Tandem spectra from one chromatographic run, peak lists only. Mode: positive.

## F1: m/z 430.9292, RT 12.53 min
mass = np.array([429.3321, 429.2977, 429.2585, 410.2837, 373.2968, 345.2411, 305.1292, 289.1764, 275.1290, 269.1303, 261.1513, 238.1528, 233.1086, 226.9520, 219.1349, 193.0804, 165.0891, 161.0176, 159.1189, 158.9629, 109.0613, 101.0574])
y = np.array([22, 24, 29, 16, 16, 15, 15, 15, 14, 15, 14, 18, 15, 42, 15, 20, 14, 16, 16, 100, 18, 15])

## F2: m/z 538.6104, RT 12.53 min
mass = np.array([536.6088, 536.5775, 536.2892, 536.2385, 535.3262, 497.2809, 497.2354, 496.2711, 495.2592, 492.5512, 482.5247, 469.2619, 390.2947, 295.1466, 287.3096, 285.2972, 282.3162, 279.1881, 256.2620, 254.2810, 247.0623, 226.9526])
y = np.array([83, 100, 41, 54, 34, 47, 33, 35, 47, 37, 46, 37, 40, 35, 35, 45, 86, 43, 77, 79, 34, 46])

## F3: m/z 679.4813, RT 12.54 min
mass = np.array([677.4520, 663.4506, 613.5094, 608.4014, 607.4141, 607.3669, 575.4576, 551.3289, 445.2090, 377.3105, 335.1603, 265.1388, 258.1590, 249.1063, 240.9994, 226.9487, 219.1301, 193.0555, 191.0750, 181.0817, 123.1120, 115.0700])
y = np.array([72, 49, 36, 100, 68, 50, 41, 69, 39, 47, 35, 34, 35, 35, 35, 89, 35, 35, 35, 40, 39, 39])

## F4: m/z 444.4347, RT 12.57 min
mass = np.array([442.4019, 442.2452, 409.7481, 399.2387, 389.2365, 387.2850, 387.2576, 385.2040, 331.2587, 331.1842, 329.2079, 317.2246, 299.2373, 257.1529, 245.1485, 237.1098, 226.9410, 207.1394, 190.1244, 168.1208, 153.0470, 148.0869])
y = np.array([54, 50, 74, 87, 67, 100, 55, 60, 88, 52, 56, 57, 52, 80, 56, 56, 55, 54, 55, 50, 56, 61])

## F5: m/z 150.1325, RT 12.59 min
mass = np.array([140.0575, 137.0797, 136.0841, 136.0516, 135.1022, 134.0961, 133.0731, 122.1506, 121.0767, 120.1396, 120.0782, 119.0611, 117.0724, 107.0685, 106.0657, 105.0576, 94.0673])
y = np.array([23, 19, 29, 21, 100, 62, 48, 9, 72, 10, 84, 20, 29, 25, 29, 20, 29])

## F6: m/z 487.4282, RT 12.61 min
mass = np.array([485.3915, 485.2831, 484.3424, 467.2824, 443.3504, 431.3475, 423.2042, 421.1731, 401.3003, 377.2524, 294.2244, 290.1927, 287.0143, 278.1447, 260.7108, 239.1227, 237.1060, 223.1346, 207.0704, 193.1052, 191.0667, 149.0183])
y = np.array([100, 36, 56, 43, 45, 35, 36, 43, 43, 36, 41, 40, 42, 39, 40, 42, 36, 36, 41, 50, 36, 34])

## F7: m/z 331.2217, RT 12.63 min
mass = np.array([329.1748, 276.1591, 270.1656, 266.2800, 265.0991, 263.1712, 261.1377, 252.7661, 233.1110, 232.2244, 214.1173, 189.8795, 184.1095, 177.0832, 162.0567, 138.0882, 136.0493, 132.9837, 103.0113])
y = np.array([85, 54, 35, 71, 67, 65, 25, 71, 100, 88, 63, 60, 63, 67, 79, 73, 96, 98, 54])

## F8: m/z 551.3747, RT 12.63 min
mass = np.array([549.3569, 548.5767, 519.3281, 487.3533, 464.5181, 461.3726, 460.3779, 449.2675, 448.2955, 429.2971, 418.9921, 377.2673, 285.1283, 282.3126, 268.3010, 254.2800, 226.2448, 219.1383, 210.9834, 205.0812, 167.1434, 124.0719])
y = np.array([31, 29, 25, 26, 47, 27, 24, 25, 38, 29, 26, 25, 24, 100, 25, 83, 38, 27, 26, 26, 25, 23])

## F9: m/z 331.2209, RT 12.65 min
mass = np.array([329.1925, 288.7428, 286.1815, 275.1647, 271.1220, 252.7590, 240.2624, 230.1456, 221.1230, 220.9928, 200.1434, 197.8803, 193.0855, 191.0718, 164.0776, 146.0950, 137.1008, 137.0565, 116.0668, 111.0573])
y = np.array([23, 59, 70, 48, 48, 52, 90, 48, 52, 45, 51, 48, 57, 36, 45, 42, 46, 61, 70, 100])

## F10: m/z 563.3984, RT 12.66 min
mass = np.array([561.4620, 561.4151, 561.3997, 561.3575, 561.3437, 561.3244, 520.5773, 484.1401, 473.4025, 429.2810, 361.2465, 357.0972, 337.1988, 294.9329, 284.2906, 283.3166, 263.1392, 255.2947, 226.9504, 209.0798, 158.9629, 96.0565])
y = np.array([18, 18, 14, 21, 24, 16, 21, 11, 11, 11, 10, 11, 11, 11, 25, 11, 10, 10, 100, 10, 43, 10])

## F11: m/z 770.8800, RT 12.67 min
mass = np.array([768.7573, 768.5203, 767.7429, 767.7029, 767.6582, 767.5015, 566.8952, 522.6037, 498.9064, 430.9114, 379.9096, 362.9267, 312.1931, 301.1721, 294.9423, 253.1597, 251.1180, 226.9520, 161.0204, 158.9647, 157.0994, 137.0569])
y = np.array([11, 10, 13, 11, 16, 11, 10, 10, 18, 48, 17, 78, 10, 9, 15, 11, 13, 100, 10, 14, 12, 15])

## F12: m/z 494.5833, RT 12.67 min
mass = np.array([492.2964, 491.3144, 433.2546, 427.3052, 363.2213, 329.2079, 319.1561, 282.3244, 280.0871, 268.3019, 263.1142, 249.1443, 244.1741, 242.2791, 237.1068, 226.9523, 183.0936, 177.0999, 165.0535, 158.9624, 156.1380, 109.0947])
y = np.array([36, 27, 27, 35, 31, 25, 26, 27, 25, 29, 23, 26, 24, 23, 29, 55, 25, 23, 25, 100, 23, 23])

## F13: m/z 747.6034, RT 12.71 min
mass = np.array([745.5675, 745.4349, 744.8403, 744.5964, 679.4516, 660.5927, 634.4446, 605.6512, 515.9150, 501.4335, 443.9538, 418.2437, 277.2192, 277.1396, 265.1613, 243.9373, 242.9294, 226.9503, 209.0800, 179.0650, 155.1047, 139.0163])
y = np.array([89, 53, 52, 46, 53, 46, 41, 41, 41, 47, 43, 46, 41, 40, 46, 53, 42, 100, 40, 46, 44, 40])

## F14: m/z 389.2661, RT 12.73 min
mass = np.array([387.3391, 387.2447, 387.2284, 386.8300, 350.8141, 343.2429, 333.1626, 287.1422, 277.1992, 253.1401, 250.1154, 206.1462, 193.0857, 191.1435, 188.9799, 184.9697, 183.0608, 177.1339, 161.0553, 142.9534, 129.0925, 108.0802])
y = np.array([41, 79, 100, 41, 52, 47, 45, 93, 41, 40, 40, 63, 74, 43, 47, 39, 44, 38, 40, 45, 47, 88])

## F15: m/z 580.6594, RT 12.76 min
mass = np.array([578.3464, 547.8449, 522.3398, 510.5583, 509.3166, 493.5487, 492.5534, 478.5285, 441.2939, 323.2177, 312.3291, 284.2988, 283.3196, 282.3127, 268.3016, 256.2645, 255.2874, 254.2825, 243.9400, 242.9263, 226.9509, 149.1321])
y = np.array([31, 16, 18, 20, 16, 35, 51, 20, 21, 16, 16, 22, 29, 90, 19, 34, 39, 100, 24, 34, 36, 26])

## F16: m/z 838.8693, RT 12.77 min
mass = np.array([836.5017, 796.8030, 702.8611, 566.8884, 558.2802, 523.5984, 498.8989, 431.9114, 430.9124, 427.2145, 387.2418, 362.9244, 336.1466, 309.1934, 301.0338, 294.9352, 258.1656, 226.9513, 200.9444, 195.1048, 162.1310, 108.0804])
y = np.array([12, 10, 11, 9, 10, 31, 36, 9, 100, 10, 11, 59, 12, 11, 10, 18, 11, 49, 9, 9, 11, 9])

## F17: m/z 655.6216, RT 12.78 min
mass = np.array([653.5912, 638.5733, 587.4915, 451.2538, 423.2661, 371.1387, 363.9325, 354.7176, 348.1655, 341.1853, 339.1332, 338.9720, 289.1394, 277.1817, 226.9508, 217.1577, 195.1326, 191.0283, 176.0339, 175.1398, 167.1080, 53.0571])
y = np.array([100, 24, 22, 32, 23, 20, 25, 24, 20, 19, 20, 23, 20, 27, 25, 22, 25, 22, 19, 24, 22, 22])

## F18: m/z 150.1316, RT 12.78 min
mass = np.array([138.0864, 135.1038, 134.0948, 133.0740, 132.0754, 132.0648, 124.9653, 121.9774, 121.0744, 120.0789, 119.0585, 107.9977, 107.0709, 106.9536, 106.0621, 103.0581])
y = np.array([22, 100, 47, 45, 20, 35, 22, 8, 60, 49, 28, 15, 28, 11, 20, 41])

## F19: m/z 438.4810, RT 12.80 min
mass = np.array([436.3123, 436.2603, 382.2791, 378.1868, 354.1625, 303.2094, 301.1382, 297.3393, 282.9854, 267.1160, 263.2267, 252.1086, 239.1304, 235.0635, 228.2325, 207.2078, 189.0936, 187.1880, 186.1886, 169.0819, 127.1192, 115.0763])
y = np.array([46, 37, 34, 32, 30, 30, 32, 29, 35, 29, 33, 33, 30, 30, 30, 29, 37, 56, 100, 30, 33, 41])

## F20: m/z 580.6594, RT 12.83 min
mass = np.array([578.4351, 578.3846, 578.3535, 562.5860, 518.3223, 493.5503, 492.5465, 342.2061, 341.2569, 338.1717, 336.2236, 310.3441, 296.3323, 283.3140, 282.3116, 269.2955, 268.2976, 255.2867, 254.2838, 226.9507, 158.9571, 154.0573])
y = np.array([24, 19, 38, 25, 16, 37, 63, 17, 16, 17, 20, 20, 16, 21, 100, 16, 18, 16, 87, 86, 31, 16])

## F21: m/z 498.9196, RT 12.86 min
mass = np.array([497.3239, 497.2498, 496.8543, 496.5494, 496.4528, 496.3327, 495.5706, 465.5164, 286.3055, 282.3118, 254.2817, 227.9553, 226.9509, 172.1138, 159.9646, 159.1032, 158.9626, 157.0961, 129.0718, 123.0419, 116.0495, 90.9763])
y = np.array([14, 9, 8, 15, 21, 12, 18, 8, 8, 9, 13, 8, 69, 10, 10, 7, 100, 10, 8, 8, 10, 12])

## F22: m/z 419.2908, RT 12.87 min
mass = np.array([417.3021, 417.2484, 401.2593, 401.0539, 389.1890, 363.2118, 360.1986, 321.1772, 305.1628, 305.0933, 294.1414, 293.1278, 277.1752, 272.2533, 263.1677, 255.1531, 253.1457, 235.1176, 172.1090, 139.0722, 123.0585, 108.0840])
y = np.array([100, 63, 33, 30, 27, 30, 34, 37, 28, 27, 31, 27, 40, 27, 27, 30, 30, 40, 27, 28, 28, 30])

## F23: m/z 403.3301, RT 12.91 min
mass = np.array([401.3015, 401.2449, 348.1756, 343.1946, 338.2385, 337.1961, 331.1955, 317.2094, 315.1826, 283.2767, 278.1442, 271.1580, 249.1352, 247.1588, 232.0669, 229.9463, 221.0726, 197.7654, 163.0747, 135.0021, 123.1139, 121.0621])
y = np.array([100, 39, 58, 46, 38, 38, 38, 39, 47, 50, 41, 43, 37, 38, 38, 59, 46, 37, 40, 41, 44, 42])

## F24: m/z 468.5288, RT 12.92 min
mass = np.array([466.4979, 427.2873, 399.2948, 394.2241, 316.1610, 312.1464, 293.1358, 278.1442, 268.2967, 262.8260, 254.2926, 242.2457, 240.0882, 217.2451, 184.2042, 172.1120, 160.9693, 158.9687, 151.1148, 123.1095, 109.0985, 103.8879])
y = np.array([100, 9, 10, 8, 8, 9, 7, 9, 8, 8, 8, 14, 8, 7, 8, 13, 9, 8, 7, 8, 8, 7])

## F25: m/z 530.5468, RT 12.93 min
mass = np.array([528.4130, 527.4521, 513.3398, 496.3174, 488.4755, 473.3888, 471.3643, 470.3860, 465.2671, 407.1935, 361.1642, 359.2943, 333.2831, 331.7224, 329.2439, 326.0626, 319.2305, 305.1851, 291.1668, 226.9532, 191.1384, 165.0969])
y = np.array([100, 74, 69, 93, 84, 75, 62, 78, 61, 60, 60, 62, 68, 68, 58, 65, 79, 58, 64, 90, 66, 68])

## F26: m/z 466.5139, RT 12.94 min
mass = np.array([464.3984, 464.3106, 434.2616, 424.3805, 325.1360, 309.1653, 299.3130, 296.3315, 270.2765, 254.0724, 242.2438, 235.1279, 221.1633, 214.2141, 193.0860, 171.0678, 157.0794, 149.1326, 138.1332, 137.1338, 123.1319, 123.1099])
y = np.array([28, 100, 28, 31, 28, 31, 29, 27, 47, 37, 46, 27, 35, 26, 27, 25, 31, 27, 28, 27, 27, 28])

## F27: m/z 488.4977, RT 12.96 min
mass = np.array([486.2795, 468.3516, 430.2382, 426.2553, 413.2686, 403.2907, 399.2988, 388.2911, 351.1680, 342.1961, 319.1799, 279.1542, 263.1714, 226.9477, 219.0943, 219.0207, 209.1114, 181.1215, 158.9620, 148.1058, 123.0609, 123.0455])
y = np.array([47, 38, 37, 40, 38, 39, 48, 43, 41, 42, 47, 43, 42, 38, 38, 38, 45, 39, 100, 38, 41, 46])

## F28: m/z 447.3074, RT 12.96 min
mass = np.array([445.4684, 445.3552, 445.3084, 445.2730, 445.2557, 445.2419, 429.2562, 399.2431, 382.2552, 359.2985, 359.2631, 331.1852, 291.1559, 277.1327, 263.1617, 237.1066, 233.1112, 165.0453, 161.0981, 158.9615, 151.0341, 123.0345])
y = np.array([28, 100, 78, 63, 43, 53, 27, 27, 29, 28, 31, 27, 29, 29, 59, 51, 27, 27, 31, 43, 27, 29])

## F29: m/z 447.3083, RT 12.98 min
mass = np.array([445.3694, 445.3248, 445.2737, 445.2419, 430.3384, 399.2521, 334.2758, 329.1752, 263.9799, 226.9476, 215.0890, 205.0933, 191.0658, 187.0684, 180.9854, 175.1056, 165.0815, 158.9604, 122.0961, 107.9693, 106.9618, 65.0579])
y = np.array([62, 59, 100, 45, 35, 49, 40, 35, 37, 39, 35, 32, 49, 35, 49, 34, 40, 90, 32, 33, 35, 38])

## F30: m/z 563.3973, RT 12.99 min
mass = np.array([561.4522, 561.3990, 561.3622, 561.3263, 560.5538, 560.4001, 513.5087, 499.4410, 451.2815, 417.2029, 411.0947, 339.2248, 285.2950, 284.2944, 282.3458, 282.3097, 254.2850, 226.9513, 193.0848, 176.1210, 163.0725, 158.9669])
y = np.array([8, 9, 18, 20, 6, 7, 6, 9, 7, 8, 7, 8, 9, 15, 7, 10, 7, 100, 8, 6, 6, 28])

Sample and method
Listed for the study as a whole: Acropora, Porites
Mass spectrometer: maXis
Preparation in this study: Tissue discs extracted in 70% methanol/30% water; Bruker maXis qTOF, water-acetonitrile gradient with 0.1% formic acid, 0.5 ml/min, positive mode data-dependent MS/MS.
Transect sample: A
Material: coral or algae tissue disc
Method: maXis qTOF positive mode
Extract: 70% methanol
Setting: Vostok island
Data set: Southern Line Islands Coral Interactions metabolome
